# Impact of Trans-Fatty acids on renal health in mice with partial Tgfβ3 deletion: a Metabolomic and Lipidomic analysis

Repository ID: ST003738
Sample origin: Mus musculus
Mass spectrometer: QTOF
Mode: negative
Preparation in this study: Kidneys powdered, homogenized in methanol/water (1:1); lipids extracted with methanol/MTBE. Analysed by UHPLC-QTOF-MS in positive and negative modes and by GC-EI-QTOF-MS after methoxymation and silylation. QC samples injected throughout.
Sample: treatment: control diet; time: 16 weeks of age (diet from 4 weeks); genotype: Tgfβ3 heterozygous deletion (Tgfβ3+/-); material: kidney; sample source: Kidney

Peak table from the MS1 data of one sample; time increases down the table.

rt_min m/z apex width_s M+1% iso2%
36.26 152.995 1.4e3 12 - -
36.35 336.861 1.3e3 67 - -
36.36 794.950 2.6e3 159 20 -
36.41 230.987 1.2e3 8 - -
36.53 221.970 1.4e3 18 - -
36.61 235.926 2.2e3 41 - -
36.86 152.994 1.3e3 7 - -
36.89 172.865 1.2e3 8 - -
37.41 255.943 1.2e3 20 - -
37.46 154.991 2.4e3 15 - -
37.51 248.962 1.2e3 36 - -
37.56 235.925 2.2e3 65 - -
37.78 102.934 1.3e3 12 - -
37.84 221.969 1.2e3 5 - -
37.88 176.950 1.5e3 145 - -
37.93 140.960 1.2e3 33 - -
38.09 154.991 2.2e3 13 - -
38.14 239.905 2.2e3 267 - -
38.36 152.995 1.2e3 7 - -
38.46 236.951 1.5e3 88 - -
38.51 221.975 1.4e3 20 - -
38.58 235.925 2.2e3 8 - -
38.74 255.944 1.1e3 65 - -
38.81 154.990 1.9e3 11 - -
38.93 235.925 1.9e3 17 - -
39.01 152.995 1.2e3 7 - -
39.19 257.007 1.3e3 52 - -
39.24 239.905 2.1e3 84 - -
39.24 221.975 1.2e3 23 - -
39.31 221.968 1.2e3 11 - -
39.84 121.029 3.9e3 9 - -
39.88 93.035 2.6e3 8 - -
39.91 92.027 1.8e3 7 - -
